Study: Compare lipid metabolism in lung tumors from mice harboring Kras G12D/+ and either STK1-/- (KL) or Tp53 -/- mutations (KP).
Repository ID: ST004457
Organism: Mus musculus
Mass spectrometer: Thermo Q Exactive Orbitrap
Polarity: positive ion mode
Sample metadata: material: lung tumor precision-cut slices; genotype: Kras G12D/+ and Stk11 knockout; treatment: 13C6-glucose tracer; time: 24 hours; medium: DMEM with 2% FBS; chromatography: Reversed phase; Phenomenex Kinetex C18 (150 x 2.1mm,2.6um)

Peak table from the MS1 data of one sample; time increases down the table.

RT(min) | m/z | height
12.96 | 596.565 | 2.9e6
12.96 | 716.559 | 2.2e6
12.96 | 580.606 | 1.4e6
12.96 | 905.818 | 1.1e6
12.96 | 525.488 | 1.1e6
12.97 | 589.480 | 7.4e6
12.97 | 882.755 | 2.0e6
12.98 | 862.632 | 5.6e6
12.98 | 820.585 | 1.8e6
12.98 | 593.493 | 1.5e6
12.98 | 785.579 | 1.3e6
12.98 | 507.477 | 1.1e6
12.98 | 558.488 | 1.1e6
12.98 | 540.477 | 1.1e6
12.98 | 934.822 | 1.1e6
12.99 | 757.707 | 7.6e6
12.99 | 1339.883 | 4.5e6
12.99 | 760.621 | 3.3e6
12.99 | 600.570 | 3.0e6
12.99 | 954.723 | 2.6e6
12.99 | 573.487 | 2.1e6
12.99 | 771.563 | 1.4e6
12.99 | 828.692 | 1.1e6
12.99 | 867.683 | 1.1e6
12.99 | 984.774 | 1.1e6
12.99 | 618.582 | 4.9e6
12.99 | 669.577 | 4.4e6
12.99 | 682.479 | 1.9e6
12.99 | 790.575 | 1.8e6
12.99 | 792.685 | 1.2e6
12.99 | 704.578 | 1.1e6
13.00 | 623.503 | 1.2e7
13.00 | 666.505 | 9.4e6
13.00 | 671.584 | 6.3e6
13.00 | 590.514 | 2.5e6
13.00 | 666.566 | 1.7e6
13.00 | 826.632 | 1.5e6
13.00 | 718.598 | 1.4e6
13.01 | 626.513 | 1.2e7
13.01 | 663.495 | 9.4e6
13.01 | 772.585 | 6.7e6
13.01 | 675.597 | 5.1e6
13.01 | 621.485 | 4.9e6
13.01 | 667.570 | 3.3e6
13.01 | 799.641 | 2.8e6
13.01 | 668.573 | 2.5e6
13.01 | 630.618 | 1.1e6
13.02 | 670.580 | 2.9e6
13.02 | 581.493 | 2.6e6
13.02 | 791.680 | 1.9e6
13.02 | 847.604 | 1.8e6
13.02 | 679.469 | 1.8e6
13.03 | 674.594 | 2.7e6
13.03 | 914.664 | 2.0e6
13.03 | 975.742 | 1.6e6
13.03 | 820.739 | 1.1e6
13.04 | 798.638 | 7.0e6
13.04 | 888.647 | 4.2e6
13.04 | 808.739 | 2.4e6
13.04 | 791.562 | 1.7e6
13.04 | 721.608 | 1.2e6
13.05 | 928.833 | 5.7e6
13.05 | 813.547 | 1.6e6
13.05 | 694.649 | 1.5e6
13.05 | 709.548 | 1.2e6
13.06 | 811.606 | 3.2e6
13.06 | 821.651 | 2.2e6
13.06 | 776.616 | 8.1e6
13.06 | 849.763 | 3.8e6
13.06 | 802.678 | 2.2e6
13.06 | 867.717 | 2.2e6
13.06 | 851.709 | 2.2e6
13.06 | 973.795 | 2.2e6
13.06 | 1020.801 | 2.1e6
13.06 | 640.602 | 1.9e6
13.06 | 979.851 | 1.2e6
13.07 | 758.221 | 7.5e6
13.07 | 703.574 | 1.9e6
13.07 | 864.707 | 1.4e6
13.07 | 829.679 | 1.4e6
13.07 | 962.791 | 1.3e6
13.08 | 804.591 | 3.0e6
13.08 | 649.590 | 2.5e6
13.08 | 644.574 | 1.5e6
13.09 | 926.728 | 9.8e6
13.09 | 704.559 | 6.8e6
13.09 | 777.619 | 4.0e6
13.09 | 848.652 | 3.1e6
13.09 | 779.627 | 1.9e6
13.09 | 868.721 | 1.6e6
13.10 | 871.757 | 1.1e7
13.10 | 647.583 | 3.1e6
13.10 | 645.577 | 2.5e6
13.10 | 655.470 | 2.4e6
13.10 | 942.703 | 2.4e6
13.10 | 694.597 | 2.1e6
13.10 | 756.552 | 2.1e6
13.10 | 651.597 | 1.8e6
13.10 | 930.838 | 1.5e6
13.10 | 878.684 | 1.2e6
13.10 | 803.682 | 1.1e6
13.10 | 757.644 | 1.0e6
13.11 | 592.530 | 6.6e6
13.11 | 648.587 | 2.1e6
13.11 | 658.480 | 1.7e6
13.11 | 646.580 | 1.7e6
13.11 | 643.570 | 1.4e6
13.12 | 972.792 | 9.1e6
13.12 | 927.731 | 3.0e6
13.12 | 756.591 | 2.4e6
13.12 | 689.644 | 1.6e6
13.12 | 950.780 | 1.1e6
13.12 | 597.485 | 1.1e6
13.13 | 793.702 | 5.3e6
13.13 | 572.525 | 4.3e6
13.13 | 780.626 | 2.6e6
13.13 | 758.649 | 1.3e6
13.13 | 756.639 | 1.1e6
13.13 | 911.825 | 1.1e6
13.13 | 801.675 | 1.0e7
13.13 | 537.487 | 9.6e6
13.13 | 782.596 | 5.1e6
13.13 | 812.543 | 3.1e6
13.14 | 618.505 | 1.3e7
13.14 | 593.514 | 1.2e7
13.14 | 625.590 | 1.1e7
13.14 | 596.524 | 1.0e7
13.14 | 621.577 | 7.5e6
13.14 | 642.545 | 6.4e6
13.14 | 666.579 | 6.1e6
13.14 | 540.498 | 6.0e6
13.14 | 738.583 | 5.1e6
13.14 | 798.601 | 4.4e6
13.14 | 670.539 | 3.7e6
13.14 | 941.699 | 3.6e6
13.14 | 620.573 | 3.6e6
13.14 | 689.511 | 2.9e6
13.14 | 692.521 | 2.5e6
13.14 | 618.567 | 2.5e6
13.14 | 702.563 | 1.7e6
13.14 | 634.480 | 1.7e6
13.14 | 628.602 | 1.4e6
13.14 | 652.528 | 1.4e6
13.14 | 951.820 | 1.3e6
13.14 | 635.483 | 1.2e6
13.14 | 762.528 | 1.2e6
13.14 | 846.621 | 1.2e6
13.14 | 745.607 | 1.1e6
13.15 | 623.584 | 1.1e7
13.15 | 590.553 | 6.1e6
13.15 | 667.529 | 4.9e6
13.15 | 622.580 | 4.9e6
13.15 | 586.540 | 4.8e6
13.15 | 619.570 | 4.0e6
13.15 | 629.605 | 3.1e6
13.15 | 631.469 | 2.8e6
13.15 | 649.518 | 2.5e6
13.15 | 697.607 | 2.5e6
13.15 | 617.563 | 2.4e6
13.15 | 594.567 | 2.0e6
13.15 | 582.526 | 1.7e6
13.15 | 948.734 | 1.7e6
13.15 | 845.665 | 1.5e6
13.15 | 1048.758 | 1.5e6
13.15 | 730.539 | 1.2e6
13.16 | 588.547 | 5.5e6
13.16 | 592.560 | 4.8e6
13.17 | 924.788 | 3.8e6
13.17 | 585.538 | 1.3e6
13.18 | 1122.773 | 4.4e6
13.18 | 843.658 | 2.9e6
13.18 | 581.523 | 2.2e6
13.18 | 583.530 | 1.0e6
13.19 | 802.632 | 7.8e6
13.19 | 823.717 | 5.0e6
13.19 | 872.637 | 1.3e6
13.19 | 533.493 | 1.2e6
13.20 | 819.704 | 8.2e6
13.20 | 825.724 | 6.5e6
13.20 | 836.669 | 4.1e6
13.20 | 706.574 | 2.0e6
13.20 | 829.737 | 3.8e6
13.20 | 974.750 | 2.4e6
13.20 | 767.686 | 1.4e6
13.21 | 790.559 | 3.5e6
13.21 | 872.616 | 3.4e6
13.21 | 926.816 | 1.6e6
13.21 | 917.673 | 1.3e6
13.21 | 852.647 | 1.0e6
13.22 | 772.621 | 9.3e6
13.22 | 914.664 | 5.3e6
13.23 | 802.573 | 1.8e6
13.23 | 860.804 | 1.8e6
13.23 | 784.582 | 1.0e6
13.24 | 825.684 | 1.1e7
13.24 | 618.546 | 1.0e7
13.24 | 625.519 | 8.5e6
13.24 | 665.511 | 4.8e6
13.24 | 668.521 | 4.5e6
13.24 | 698.255 | 3.2e6
